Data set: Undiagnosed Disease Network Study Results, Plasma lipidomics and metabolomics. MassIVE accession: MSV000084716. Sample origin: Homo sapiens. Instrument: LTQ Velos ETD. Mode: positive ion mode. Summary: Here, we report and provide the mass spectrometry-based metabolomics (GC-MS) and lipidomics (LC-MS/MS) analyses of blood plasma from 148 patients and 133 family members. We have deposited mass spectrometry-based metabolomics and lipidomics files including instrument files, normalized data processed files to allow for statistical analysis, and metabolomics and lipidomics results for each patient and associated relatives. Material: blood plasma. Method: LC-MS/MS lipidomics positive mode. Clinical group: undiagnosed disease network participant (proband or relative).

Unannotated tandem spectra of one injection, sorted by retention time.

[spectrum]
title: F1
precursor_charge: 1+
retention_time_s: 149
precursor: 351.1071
mz | I(rel)
---: | ---:
171.112 | 100.0
172.104 | 62.0
210.224 | 15.7
211.122 | 36.4
218.207 | 74.9
272.119 | 10.1
287.102 | 15.5
290.354 | 17.3
293.098 | 55.4
313.054 | 10.3
319.099 | 33.2
332.308 | 23.2
333.178 | 73.0
334.293 | 14.7

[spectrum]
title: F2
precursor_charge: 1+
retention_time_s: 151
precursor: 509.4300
mz | I(rel)
---: | ---:
122.994 | 2.1
154.056 | 29.1
356.246 | 100.0
477.296 | 2.6
478.329 | 27.3
491.344 | 2.8

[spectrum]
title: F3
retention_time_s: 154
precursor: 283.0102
mz | I(rel)
---: | ---:
89.074 | 71.1
133.013 | 100.0
177.075 | 98.6
195.091 | 17.3
221.094 | 8.9
239.237 | 12.2
265.241 | 14.5

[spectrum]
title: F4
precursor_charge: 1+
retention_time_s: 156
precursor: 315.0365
mz | I(rel)
---: | ---:
199.047 | 2.9
219.030 | 2.4
232.950 | 3.8
255.204 | 3.8
282.973 | 100.0
284.178 | 4.1
285.010 | 3.1
287.182 | 20.4
297.041 | 47.8
298.017 | 5.5

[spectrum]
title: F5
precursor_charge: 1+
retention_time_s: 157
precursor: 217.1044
mz | I(rel)
---: | ---:
113.943 | 14.0
119.064 | 11.3
120.084 | 7.6
121.069 | 14.6
128.916 | 15.9
144.085 | 10.2
155.174 | 30.6
168.182 | 10.9
172.068 | 7.5
173.145 | 20.2
185.055 | 12.4
198.226 | 9.6
199.168 | 100.0
199.929 | 14.7

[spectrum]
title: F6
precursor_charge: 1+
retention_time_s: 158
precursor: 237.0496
mz | I(rel)
---: | ---:
87.111 | 15.0
103.050 | 11.6
104.125 | 83.2
118.975 | 16.7
121.991 | 13.5
151.135 | 7.9
163.044 | 12.5
177.028 | 7.8
179.095 | 11.1
194.143 | 8.6
205.151 | 100.0
207.148 | 14.7
209.223 | 7.6
219.272 | 42.4

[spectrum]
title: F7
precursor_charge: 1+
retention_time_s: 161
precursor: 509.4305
mz | I(rel)
---: | ---:
154.053 | 21.5
344.992 | 8.9
356.164 | 100.0
357.272 | 2.1
426.938 | 6.5
451.164 | 2.3
477.272 | 6.0
478.279 | 20.9
479.289 | 4.0
491.388 | 3.9
492.303 | 3.0

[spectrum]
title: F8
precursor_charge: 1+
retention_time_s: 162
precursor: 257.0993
mz | I(rel)
---: | ---:
124.989 | 8.6
127.044 | 10.1
130.987 | 6.7
144.145 | 11.6
159.027 | 100.0
167.016 | 7.5
175.064 | 12.4
193.170 | 17.1
196.113 | 10.4
211.004 | 10.9
225.120 | 29.6
229.276 | 8.4
238.271 | 10.5
239.118 | 50.7

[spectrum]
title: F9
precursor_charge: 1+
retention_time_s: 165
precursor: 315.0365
mz | I(rel)
---: | ---:
83.017 | 2.2
85.076 | 4.2
198.251 | 2.2
215.247 | 2.3
219.078 | 5.9
233.152 | 7.4
255.265 | 21.6
269.223 | 3.1
283.026 | 100.0
283.692 | 3.4
287.227 | 37.7
296.142 | 8.7
297.119 | 71.0
298.236 | 9.3

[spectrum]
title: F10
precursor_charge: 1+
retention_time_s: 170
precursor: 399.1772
mz | I(rel)
---: | ---:
123.138 | 2.1
185.090 | 2.1
199.021 | 16.6
299.112 | 100.0
316.956 | 2.7
340.907 | 2.8
381.174 | 8.4

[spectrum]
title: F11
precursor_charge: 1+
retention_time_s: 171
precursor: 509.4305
mz | I(rel)
---: | ---:
154.053 | 27.6
356.231 | 100.0
357.252 | 2.6
478.325 | 28.2

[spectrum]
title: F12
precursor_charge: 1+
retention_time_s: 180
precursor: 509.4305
mz | I(rel)
---: | ---:
154.119 | 27.5
356.242 | 100.0
357.228 | 2.6
478.278 | 28.1
491.331 | 2.5

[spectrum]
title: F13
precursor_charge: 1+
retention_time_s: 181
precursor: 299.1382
mz | I(rel)
---: | ---:
125.011 | 8.0
157.041 | 10.2
175.040 | 8.4
199.045 | 90.6
211.151 | 11.6
221.170 | 8.7
239.155 | 13.6
253.153 | 38.3
257.160 | 11.3
258.012 | 17.7
263.125 | 8.4
267.138 | 32.3
271.197 | 28.2
281.166 | 100.0

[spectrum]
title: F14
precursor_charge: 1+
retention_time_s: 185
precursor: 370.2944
mz | I(rel)
---: | ---:
81.066 | 8.4
95.078 | 5.0
98.119 | 7.5
123.072 | 100.0
154.038 | 27.3
199.053 | 37.7
217.028 | 9.2
335.290 | 3.0
338.165 | 3.0
339.313 | 4.2
352.296 | 3.4
353.270 | 3.4

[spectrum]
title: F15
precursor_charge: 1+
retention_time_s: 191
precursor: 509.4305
mz | I(rel)
---: | ---:
123.074 | 2.8
154.051 | 24.9
356.234 | 100.0
357.285 | 2.3
478.354 | 24.3
491.314 | 3.6

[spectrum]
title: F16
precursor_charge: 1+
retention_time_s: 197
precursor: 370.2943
mz | I(rel)
---: | ---:
81.077 | 11.0
95.079 | 2.2
98.084 | 12.3
120.999 | 2.9
123.002 | 100.0
154.054 | 36.5
199.078 | 29.0
217.119 | 14.3
285.137 | 2.1
289.200 | 5.4
339.275 | 14.3
352.278 | 4.8
353.157 | 5.2

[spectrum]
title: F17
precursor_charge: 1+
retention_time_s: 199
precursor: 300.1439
mz | I(rel)
---: | ---:
86.054 | 27.2
114.008 | 2.5
123.107 | 2.7
132.996 | 2.5
168.187 | 2.5
226.118 | 3.0
237.161 | 2.1
241.229 | 5.1
242.055 | 2.3
264.175 | 2.3
282.087 | 12.4
283.050 | 100.0
283.701 | 2.1

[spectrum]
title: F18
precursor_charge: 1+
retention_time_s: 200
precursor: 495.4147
mz | I(rel)
---: | ---:
123.073 | 6.6
140.027 | 85.2
154.104 | 12.9
309.207 | 6.6
342.233 | 62.1
356.214 | 100.0
357.385 | 5.3
435.205 | 9.3
437.192 | 7.3
439.022 | 6.8
457.033 | 6.0
459.262 | 5.6
464.340 | 36.1
477.241 | 11.5

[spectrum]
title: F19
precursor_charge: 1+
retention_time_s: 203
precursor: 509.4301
mz | I(rel)
---: | ---:
154.096 | 31.2
356.261 | 100.0
357.318 | 3.1
478.368 | 29.2
479.368 | 2.5

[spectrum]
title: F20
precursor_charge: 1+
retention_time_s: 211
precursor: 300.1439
mz | I(rel)
---: | ---:
168.045 | 4.1
170.075 | 2.2
198.997 | 2.6
200.062 | 4.6
215.203 | 3.2
226.246 | 3.8
241.092 | 2.1
242.062 | 5.6
258.118 | 2.3
258.938 | 2.4
268.195 | 6.8
272.141 | 3.2
282.312 | 14.3
283.024 | 100.0

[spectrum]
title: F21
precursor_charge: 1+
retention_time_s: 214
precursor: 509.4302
mz | I(rel)
---: | ---:
123.042 | 2.3
154.014 | 27.2
356.169 | 100.0
449.232 | 2.3
478.283 | 21.6
491.220 | 4.1

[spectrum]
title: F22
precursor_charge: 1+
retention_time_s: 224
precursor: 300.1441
mz | I(rel)
---: | ---:
81.108 | 3.2
124.005 | 7.0
157.021 | 3.9
199.194 | 5.6
240.205 | 8.1
242.162 | 3.3
242.867 | 15.2
244.133 | 2.5
254.277 | 7.2
255.203 | 3.9
257.159 | 2.8
272.290 | 2.5
282.252 | 34.7
283.134 | 100.0

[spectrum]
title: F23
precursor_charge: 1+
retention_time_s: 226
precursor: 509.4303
mz | I(rel)
---: | ---:
154.120 | 25.4
356.208 | 100.0
357.203 | 2.8
448.802 | 2.0
478.315 | 26.9
479.356 | 2.0
491.322 | 4.1

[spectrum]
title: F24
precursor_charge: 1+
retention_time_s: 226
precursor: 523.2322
mz | I(rel)
---: | ---:
162.143 | 45.8
164.922 | 45.3
168.139 | 97.1
183.222 | 41.6
205.944 | 49.7
224.089 | 43.9
248.794 | 44.8
253.712 | 42.2
295.013 | 39.8
387.185 | 62.5
425.740 | 43.9
433.154 | 100.0
438.265 | 61.6
465.180 | 78.6

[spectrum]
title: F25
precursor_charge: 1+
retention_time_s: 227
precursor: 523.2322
mz | I(rel)
---: | ---:
168.216 | 4.8
256.267 | 5.5
283.102 | 4.3
370.300 | 5.4
438.143 | 5.3
440.980 | 6.9
458.850 | 6.6
465.147 | 100.0
481.006 | 6.5
487.343 | 6.5
491.250 | 5.9
504.481 | 17.0
505.303 | 14.6
506.211 | 3.8

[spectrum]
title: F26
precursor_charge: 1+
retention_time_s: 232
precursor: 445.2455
mz | I(rel)
---: | ---:
128.953 | 4.9
152.918 | 3.7
204.943 | 4.3
253.195 | 37.2
271.205 | 100.0
280.334 | 5.1
362.075 | 4.1

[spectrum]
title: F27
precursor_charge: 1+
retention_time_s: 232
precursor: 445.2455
mz | I(rel)
---: | ---:
157.143 | 3.4
221.129 | 3.6
271.258 | 100.0
333.112 | 4.7
363.103 | 11.8
369.278 | 5.3
385.234 | 7.5
387.301 | 5.7
399.244 | 18.6
409.357 | 18.5
413.302 | 3.3
427.209 | 55.4
428.145 | 6.8
429.020 | 17.8

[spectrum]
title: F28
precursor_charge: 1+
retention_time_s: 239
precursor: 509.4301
mz | I(rel)
---: | ---:
154.050 | 30.0
356.250 | 100.0
357.193 | 2.8
478.360 | 25.8
479.299 | 2.9
491.267 | 2.5

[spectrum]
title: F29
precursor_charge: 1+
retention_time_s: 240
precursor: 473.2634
mz | I(rel)
---: | ---:
241.192 | 13.4
263.211 | 9.1
357.178 | 9.6
375.167 | 7.7
400.131 | 8.0
409.140 | 30.3
413.089 | 23.6
415.110 | 35.8
417.208 | 10.8
437.299 | 28.3
453.207 | 10.0
455.154 | 100.0
456.314 | 15.2
464.822 | 8.4

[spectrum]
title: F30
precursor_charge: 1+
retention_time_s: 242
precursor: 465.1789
mz | I(rel)
---: | ---:
331.082 | 4.8
377.051 | 3.2
387.123 | 69.2
409.053 | 44.5
433.069 | 100.0

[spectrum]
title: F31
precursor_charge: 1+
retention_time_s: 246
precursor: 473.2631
mz | I(rel)
---: | ---:
295.022 | 16.5
315.191 | 9.4
355.141 | 22.7
357.068 | 79.4
377.199 | 17.0
385.443 | 10.4
409.121 | 26.5
412.798 | 32.8
415.264 | 32.2
416.085 | 30.4
417.255 | 24.9
437.269 | 25.8
455.261 | 100.0
456.183 | 51.4

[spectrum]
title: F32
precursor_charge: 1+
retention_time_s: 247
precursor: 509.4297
mz | I(rel)
---: | ---:
123.056 | 2.4
154.034 | 25.2
356.220 | 100.0
357.167 | 2.4
478.299 | 27.4

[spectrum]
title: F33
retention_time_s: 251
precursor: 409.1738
mz | I(rel)
---: | ---:
117.010 | 0.7
313.120 | 2.0
321.028 | 0.6
331.130 | 12.3
377.091 | 11.7
391.106 | 0.6
409.174 | 100.0

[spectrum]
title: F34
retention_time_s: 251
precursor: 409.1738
mz | I(rel)
---: | ---:
331.083 | 63.3
353.108 | 3.0
377.046 | 100.0

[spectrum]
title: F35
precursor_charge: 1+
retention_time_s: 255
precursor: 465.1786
mz | I(rel)
---: | ---:
331.071 | 5.2
377.032 | 3.5
387.119 | 67.6
409.053 | 50.0
433.105 | 100.0

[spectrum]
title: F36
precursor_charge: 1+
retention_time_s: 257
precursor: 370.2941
mz | I(rel)
---: | ---:
79.041 | 2.4
81.102 | 13.4
95.116 | 6.4
98.032 | 9.9
121.057 | 2.4
122.985 | 100.0
154.056 | 53.7
161.020 | 2.1
171.075 | 2.3
199.046 | 31.7
217.152 | 12.3
311.188 | 3.2
314.126 | 2.4
339.252 | 6.9

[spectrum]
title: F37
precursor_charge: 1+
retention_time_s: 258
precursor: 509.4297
mz | I(rel)
---: | ---:
122.970 | 2.3
154.069 | 24.5
356.218 | 100.0
357.240 | 4.5
453.063 | 4.2
465.187 | 2.9
478.359 | 29.3

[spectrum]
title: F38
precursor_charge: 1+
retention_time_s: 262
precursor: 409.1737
mz | I(rel)
---: | ---:
245.169 | 4.0
331.184 | 65.3
352.038 | 5.4
353.095 | 9.1
377.012 | 100.0
391.249 | 5.6

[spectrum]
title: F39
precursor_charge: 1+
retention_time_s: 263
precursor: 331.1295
mz | I(rel)
---: | ---:
83.020 | 15.6
101.051 | 6.3
175.009 | 83.5
180.985 | 8.1
227.009 | 8.3
231.038 | 40.9
275.103 | 100.0
301.157 | 2.3
313.226 | 2.7

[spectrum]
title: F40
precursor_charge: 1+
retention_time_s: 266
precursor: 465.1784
mz | I(rel)
---: | ---:
331.140 | 4.7
377.173 | 3.2
387.180 | 66.0
409.120 | 23.6
433.146 | 100.0

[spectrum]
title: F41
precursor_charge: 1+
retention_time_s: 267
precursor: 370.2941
mz | I(rel)
---: | ---:
81.012 | 9.0
94.974 | 4.8
121.079 | 2.2
123.027 | 100.0
154.082 | 31.3
199.176 | 31.6
217.083 | 7.6
314.221 | 5.7
334.331 | 2.3
339.360 | 7.4

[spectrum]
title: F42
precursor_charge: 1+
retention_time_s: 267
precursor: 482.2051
mz | I(rel)
---: | ---:
90.050 | 8.8
115.015 | 8.9
140.143 | 100.0
141.871 | 8.8
152.029 | 12.4
153.135 | 8.9
203.008 | 22.3
241.070 | 9.8
331.127 | 15.4
417.112 | 11.9
453.091 | 22.6
471.087 | 9.7

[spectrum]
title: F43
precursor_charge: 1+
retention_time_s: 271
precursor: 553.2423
mz | I(rel)
---: | ---:
465.169 | 12.3
466.199 | 16.9
493.328 | 2.2
495.089 | 100.0

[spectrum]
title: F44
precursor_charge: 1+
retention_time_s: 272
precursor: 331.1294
mz | I(rel)
---: | ---:
83.042 | 14.0
101.016 | 5.4
174.978 | 78.0
181.004 | 7.7
227.053 | 10.0
231.075 | 38.1
275.115 | 100.0

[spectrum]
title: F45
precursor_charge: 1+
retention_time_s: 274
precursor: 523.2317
mz | I(rel)
---: | ---:
118.002 | 20.5
331.118 | 54.1
409.175 | 72.2
425.139 | 100.0
433.175 | 19.0
441.540 | 20.1
443.150 | 90.0
450.984 | 21.6
485.093 | 40.9

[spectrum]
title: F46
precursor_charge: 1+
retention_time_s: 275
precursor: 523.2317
mz | I(rel)
---: | ---:
168.105 | 6.4
296.122 | 3.8
316.996 | 3.7
387.337 | 4.1
392.005 | 4.6
463.133 | 24.1
464.093 | 7.0
465.170 | 100.0
467.175 | 4.3
485.105 | 37.8
487.169 | 20.1
504.540 | 15.2
505.178 | 7.9
506.301 | 10.0

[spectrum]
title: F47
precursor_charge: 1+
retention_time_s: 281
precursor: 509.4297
mz | I(rel)
---: | ---:
123.027 | 2.2
154.073 | 28.8
209.109 | 2.8
356.267 | 100.0
453.108 | 45.2
454.142 | 3.5
478.361 | 29.7
481.167 | 2.2
491.223 | 3.5
500.846 | 2.2

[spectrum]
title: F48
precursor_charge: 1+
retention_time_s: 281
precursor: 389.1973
mz | I(rel)
---: | ---:
175.015 | 6.5
176.019 | 4.5
177.019 | 4.2
231.078 | 2.5
232.081 | 3.5
233.083 | 4.0
276.071 | 2.5
277.073 | 6.3
331.130 | 3.5
332.133 | 30.2
333.135 | 100.0
389.199 | 13.5

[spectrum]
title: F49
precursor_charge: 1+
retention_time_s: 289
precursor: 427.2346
mz | I(rel)
---: | ---:
269.114 | 64.2
271.334 | 14.4
287.266 | 16.6
291.160 | 13.7
315.371 | 17.0
342.059 | 10.0
344.930 | 19.7
367.041 | 60.9
369.099 | 54.2
381.386 | 10.2
391.081 | 25.2
409.221 | 100.0
410.269 | 86.3
417.981 | 17.4

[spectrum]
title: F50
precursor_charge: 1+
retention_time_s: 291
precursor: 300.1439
mz | I(rel)
---: | ---:
81.091 | 18.7
108.014 | 10.1
187.241 | 10.7
200.103 | 33.6
220.273 | 17.4
240.160 | 32.3
241.054 | 39.6
242.093 | 27.7
244.113 | 85.3
246.218 | 14.4
255.178 | 16.1
258.245 | 21.6
282.235 | 100.0
283.125 | 76.8

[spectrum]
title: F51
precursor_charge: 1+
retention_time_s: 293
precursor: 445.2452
mz | I(rel)
---: | ---:
203.013 | 21.3
220.899 | 26.7
271.320 | 13.0
315.259 | 22.3
333.149 | 100.0
359.860 | 5.3
363.292 | 6.1
385.210 | 13.3
387.067 | 27.7
389.182 | 13.3
401.413 | 7.3
409.392 | 6.5
427.398 | 29.9
429.070 | 30.9

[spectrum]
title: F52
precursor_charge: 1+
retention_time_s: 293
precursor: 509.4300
mz | I(rel)
---: | ---:
122.999 | 2.8
154.030 | 24.8
356.210 | 100.0
453.065 | 33.7
478.312 | 27.3
491.329 | 4.2

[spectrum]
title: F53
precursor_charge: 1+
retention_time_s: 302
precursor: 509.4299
mz | I(rel)
---: | ---:
123.035 | 2.8
154.076 | 28.7
356.237 | 100.0
357.160 | 2.2
453.156 | 10.9
478.373 | 29.2
491.145 | 2.6

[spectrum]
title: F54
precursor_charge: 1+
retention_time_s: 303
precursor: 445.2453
mz | I(rel)
---: | ---:
176.874 | 5.1
202.832 | 11.3
220.920 | 20.9
304.739 | 7.3
315.070 | 9.0
333.091 | 100.0
362.884 | 9.6
384.935 | 14.6
386.959 | 17.4
391.267 | 6.9
408.985 | 6.5
422.378 | 5.8
427.258 | 42.1
428.989 | 33.7

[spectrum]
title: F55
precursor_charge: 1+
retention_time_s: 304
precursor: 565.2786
mz | I(rel)
---: | ---:
125.029 | 4.6
135.082 | 4.3
156.095 | 4.3
268.316 | 4.5
336.758 | 4.9
371.164 | 5.2
376.782 | 5.0
380.071 | 5.2
387.193 | 9.9
395.105 | 14.4
433.153 | 9.8
451.164 | 100.0
509.215 | 23.9
561.281 | 5.7

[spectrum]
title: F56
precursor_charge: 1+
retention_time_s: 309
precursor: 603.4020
mz | I(rel)
---: | ---:
98.984 | 7.2
155.010 | 66.9
175.148 | 6.1
189.164 | 11.8
202.870 | 4.9
203.179 | 13.9
245.225 | 8.8
259.241 | 15.3
269.226 | 60.3
287.236 | 100.0
317.062 | 9.3
361.273 | 32.0
371.154 | 5.8
441.237 | 20.1

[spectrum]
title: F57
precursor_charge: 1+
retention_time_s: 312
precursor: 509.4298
mz | I(rel)
---: | ---:
123.115 | 2.9
154.070 | 27.2
356.305 | 100.0
453.177 | 11.4
454.178 | 2.1
478.406 | 26.9
491.388 | 2.5

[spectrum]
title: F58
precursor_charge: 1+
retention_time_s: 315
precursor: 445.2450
mz | I(rel)
---: | ---:
202.898 | 17.2
221.054 | 22.5
315.169 | 12.8
329.182 | 4.3
333.066 | 100.0
356.087 | 6.0
362.931 | 5.9
385.255 | 3.7
387.116 | 3.4
399.255 | 5.0
413.327 | 3.3
427.290 | 30.8
429.105 | 8.5
436.835 | 3.1

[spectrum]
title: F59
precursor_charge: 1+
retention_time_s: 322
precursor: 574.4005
mz | I(rel)
---: | ---:
95.045 | 12.9
106.071 | 11.1
133.086 | 44.3
175.112 | 40.9
231.174 | 28.4
275.201 | 57.8
371.174 | 16.6
375.171 | 100.0
431.234 | 74.6

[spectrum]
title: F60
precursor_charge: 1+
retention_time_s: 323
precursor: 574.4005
mz | I(rel)
---: | ---:
292.679 | 3.9
431.298 | 12.2
471.303 | 5.1
487.237 | 44.8
511.209 | 4.9
514.244 | 5.5
516.231 | 6.8
517.244 | 4.4
532.874 | 5.5
539.293 | 4.5
542.326 | 8.2
548.699 | 3.6
556.210 | 11.2
557.304 | 100.0

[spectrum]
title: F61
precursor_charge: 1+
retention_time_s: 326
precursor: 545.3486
mz | I(rel)
---: | ---:
329.176 | 4.9
355.319 | 5.8
433.348 | 3.6
463.063 | 3.6
485.136 | 4.7
487.302 | 12.7
503.280 | 3.4
509.414 | 100.0
513.424 | 5.3
516.974 | 2.2
527.264 | 12.4
528.332 | 5.3

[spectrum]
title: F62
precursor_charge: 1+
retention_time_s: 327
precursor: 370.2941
mz | I(rel)
---: | ---:
72.098 | 2.4
80.996 | 10.2
85.059 | 6.1
95.093 | 2.9
98.097 | 5.3
123.020 | 100.0
154.076 | 29.3
198.987 | 19.5
209.096 | 2.2
217.094 | 7.5
311.223 | 17.3
339.313 | 12.0
352.232 | 2.2

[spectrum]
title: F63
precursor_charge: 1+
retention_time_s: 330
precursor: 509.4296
mz | I(rel)
---: | ---:
154.057 | 26.1
356.208 | 100.0
357.329 | 2.3
453.113 | 17.3
454.208 | 4.7
478.389 | 26.8
492.239 | 2.2

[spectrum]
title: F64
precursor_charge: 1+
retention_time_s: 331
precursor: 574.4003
mz | I(rel)
---: | ---:
99.110 | 11.5
148.122 | 10.7
170.105 | 13.9
186.006 | 11.3
195.927 | 12.6
226.794 | 11.7
261.053 | 11.2
340.912 | 11.5
371.163 | 22.0
375.172 | 100.0
431.235 | 78.2
487.293 | 21.3
506.602 | 11.4

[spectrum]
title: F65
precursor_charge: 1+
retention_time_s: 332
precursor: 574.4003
mz | I(rel)
---: | ---:
431.391 | 19.6
455.277 | 7.5
471.134 | 19.5
487.290 | 100.0
488.900 | 13.4
514.136 | 18.3
515.042 | 16.3
517.313 | 9.8
530.521 | 8.5
532.026 | 10.9
539.399 | 11.5
542.314 | 9.7
556.267 | 35.4
557.389 | 74.3

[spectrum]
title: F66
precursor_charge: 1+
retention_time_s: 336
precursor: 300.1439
mz | I(rel)
---: | ---:
71.085 | 11.1
168.005 | 11.3
183.172 | 15.5
188.184 | 9.1
195.101 | 14.4
200.047 | 21.2
230.113 | 19.2
239.185 | 26.3
240.157 | 13.6
255.762 | 9.8
264.154 | 15.1
270.151 | 25.3
282.208 | 100.0
283.280 | 78.0

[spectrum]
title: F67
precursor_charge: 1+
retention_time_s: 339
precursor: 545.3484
mz | I(rel)
---: | ---:
184.011 | 18.4
185.042 | 7.6
186.056 | 10.0
429.343 | 9.8
433.168 | 4.6
470.468 | 2.8
483.166 | 2.9
485.148 | 9.3
489.088 | 14.2
499.281 | 3.1
503.268 | 8.5
509.350 | 100.0
526.277 | 24.8
527.208 | 17.9

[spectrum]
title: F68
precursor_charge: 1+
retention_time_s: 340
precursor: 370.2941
mz | I(rel)
---: | ---:
79.071 | 3.0
95.103 | 4.7
123.100 | 100.0
154.095 | 31.3
199.156 | 25.2
217.243 | 6.5
311.291 | 4.6
339.324 | 6.2

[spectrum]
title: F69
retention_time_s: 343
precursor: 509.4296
mz | I(rel)
---: | ---:
123.056 | 2.8
154.034 | 26.5
356.210 | 100.0
357.264 | 2.3
453.152 | 33.2
454.133 | 9.7
478.259 | 26.4
491.346 | 2.6

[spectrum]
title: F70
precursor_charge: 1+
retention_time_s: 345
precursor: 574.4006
mz | I(rel)
---: | ---:
115.989 | 7.4
209.765 | 7.2
232.909 | 7.8
299.167 | 8.0
338.819 | 8.6
362.656 | 8.5
375.172 | 100.0
431.234 | 68.7
446.229 | 8.2
465.023 | 9.1
487.294 | 20.3
498.667 | 8.3
545.331 | 14.9

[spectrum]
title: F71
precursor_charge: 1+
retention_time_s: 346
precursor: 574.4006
mz | I(rel)
---: | ---:
375.112 | 6.2
419.442 | 8.1
420.354 | 19.8
431.181 | 35.6
451.396 | 30.7
452.293 | 20.5
487.185 | 100.0
513.899 | 16.4
515.504 | 3.5
516.271 | 11.5
539.283 | 5.6
542.352 | 8.5
556.314 | 43.7
557.401 | 39.7

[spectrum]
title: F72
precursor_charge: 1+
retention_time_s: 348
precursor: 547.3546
mz | I(rel)
---: | ---:
322.947 | 12.8
429.160 | 14.0
430.990 | 9.7
455.295 | 30.6
475.507 | 22.6
487.099 | 32.9
488.215 | 33.6
509.355 | 58.8
511.416 | 24.6
512.375 | 14.0
529.428 | 39.9
530.349 | 100.0
538.303 | 66.4
538.930 | 10.7

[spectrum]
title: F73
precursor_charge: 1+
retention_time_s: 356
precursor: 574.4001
mz | I(rel)
---: | ---:
108.018 | 5.8
108.861 | 6.2
117.852 | 5.5
166.107 | 5.9
171.004 | 5.6
177.161 | 5.5
189.901 | 6.4
210.043 | 5.7
233.850 | 6.0
236.278 | 5.6
362.427 | 5.9
375.172 | 100.0
431.235 | 71.6
487.298 | 18.3

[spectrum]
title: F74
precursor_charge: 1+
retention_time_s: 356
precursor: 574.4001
mz | I(rel)
---: | ---:
375.168 | 2.6
430.706 | 3.2
431.321 | 34.5
451.465 | 4.0
452.486 | 4.3
455.320 | 2.3
487.318 | 100.0
555.843 | 2.4

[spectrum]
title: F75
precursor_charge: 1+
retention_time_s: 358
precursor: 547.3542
mz | I(rel)
---: | ---:
175.092 | 10.7
219.151 | 16.4
320.277 | 17.9
363.221 | 19.7
364.227 | 21.6
408.246 | 22.5
487.163 | 100.0
488.267 | 96.9
494.168 | 9.5
515.373 | 10.7
528.450 | 27.1
529.330 | 80.7
530.302 | 90.7
538.606 | 21.2

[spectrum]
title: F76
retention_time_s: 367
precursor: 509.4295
mz | I(rel)
---: | ---:
123.080 | 3.1
154.099 | 28.7
356.195 | 100.0
453.145 | 9.4
454.207 | 2.5
478.302 | 23.7
491.248 | 3.9

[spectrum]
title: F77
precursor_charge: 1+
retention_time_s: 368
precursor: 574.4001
mz | I(rel)
---: | ---:
480.428 | 4.9
481.306 | 14.8
487.203 | 7.4
490.214 | 40.1
492.283 | 5.5
514.374 | 14.7
515.289 | 14.5
516.316 | 100.0
517.214 | 16.9
542.367 | 4.5
556.479 | 6.6
557.386 | 5.3
565.173 | 4.5
574.401 | 36.1

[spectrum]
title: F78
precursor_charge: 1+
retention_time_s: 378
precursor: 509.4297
mz | I(rel)
---: | ---:
123.034 | 2.3
154.059 | 29.4
356.270 | 100.0
357.275 | 2.5
453.243 | 2.7
478.359 | 28.2
491.283 | 2.3

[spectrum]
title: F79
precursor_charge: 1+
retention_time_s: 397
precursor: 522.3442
mz | I(rel)
---: | ---:
124.931 | 2.5
184.048 | 100.0
185.047 | 40.5
186.045 | 30.6
486.403 | 2.2
502.329 | 3.6
503.552 | 10.4
504.330 | 92.0

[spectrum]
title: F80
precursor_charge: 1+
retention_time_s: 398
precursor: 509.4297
mz | I(rel)
---: | ---:
123.052 | 2.3
154.029 | 27.6
312.206 | 3.1
356.197 | 100.0
466.146 | 3.1
478.386 | 30.8
491.295 | 3.3

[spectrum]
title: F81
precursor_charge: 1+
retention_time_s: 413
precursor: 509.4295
mz | I(rel)
---: | ---:
123.018 | 2.9
147.003 | 2.8
154.048 | 28.1
184.001 | 16.4
185.105 | 4.4
356.204 | 100.0
385.282 | 6.4
478.327 | 28.8
490.226 | 3.4
491.258 | 15.0

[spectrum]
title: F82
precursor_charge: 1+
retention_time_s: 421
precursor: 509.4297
mz | I(rel)
---: | ---:
104.137 | 3.0
123.041 | 2.4
146.949 | 2.1
154.056 | 13.0
184.029 | 38.2
185.041 | 4.9
356.259 | 48.9
385.280 | 5.3
478.372 | 12.8
490.302 | 32.3
491.302 | 100.0

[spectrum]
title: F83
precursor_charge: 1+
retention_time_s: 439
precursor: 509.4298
mz | I(rel)
---: | ---:
122.970 | 3.8
154.035 | 23.9
183.959 | 10.6
185.017 | 2.9
356.197 | 100.0
451.137 | 2.9
478.297 | 26.8
490.274 | 3.3
491.278 | 22.0

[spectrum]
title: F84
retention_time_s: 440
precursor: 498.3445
mz | I(rel)
---: | ---:
104.047 | 11.3
105.031 | 5.2
184.041 | 49.1
185.061 | 19.9
186.053 | 12.0
478.412 | 5.0
479.348 | 68.2
480.339 | 100.0

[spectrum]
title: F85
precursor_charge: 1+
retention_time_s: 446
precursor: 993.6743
mz | I(rel)
---: | ---:
478.306 | 12.4
479.300 | 16.7
480.294 | 10.6
496.347 | 75.4
497.307 | 100.0
498.271 | 57.3
510.308 | 5.0
511.308 | 6.8
512.380 | 4.4
599.411 | 15.6
600.417 | 30.3
601.383 | 22.9
934.576 | 2.1

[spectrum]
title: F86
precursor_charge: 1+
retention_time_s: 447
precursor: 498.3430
mz | I(rel)
---: | ---:
104.054 | 11.1
105.054 | 4.0
184.032 | 35.2
185.020 | 13.6
186.109 | 4.1
478.521 | 2.9
479.320 | 100.0
480.302 | 51.3

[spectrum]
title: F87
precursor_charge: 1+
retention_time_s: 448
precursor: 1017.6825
mz | I(rel)
---: | ---:
104.107 | 15.7
125.000 | 2.4
184.073 | 100.0
478.329 | 4.4
496.339 | 25.4
522.354 | 5.6

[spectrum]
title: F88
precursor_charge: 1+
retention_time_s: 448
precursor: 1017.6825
mz | I(rel)
---: | ---:
478.296 | 18.5
496.273 | 100.0
504.328 | 14.0
510.340 | 8.5
522.274 | 95.2
536.317 | 5.7
625.369 | 37.3
679.365 | 6.4
958.621 | 2.5

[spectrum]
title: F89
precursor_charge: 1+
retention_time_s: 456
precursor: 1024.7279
mz | I(rel)
---: | ---:
104.107 | 58.6
125.000 | 2.1
184.073 | 100.0
258.110 | 3.1
478.328 | 9.6
496.339 | 58.8
511.389 | 10.7
529.399 | 60.0

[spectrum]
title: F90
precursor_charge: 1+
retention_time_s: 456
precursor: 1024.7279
mz | I(rel)
---: | ---:
478.232 | 15.5
496.233 | 83.8
510.243 | 5.4
511.296 | 16.5
529.253 | 100.0
543.299 | 7.0
599.309 | 23.7
632.360 | 28.3

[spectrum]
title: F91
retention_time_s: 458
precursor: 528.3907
mz | I(rel)
---: | ---:
104.107 | 40.6
184.073 | 100.0
314.951 | 2.2
397.907 | 2.1
510.381 | 9.3
528.398 | 32.5
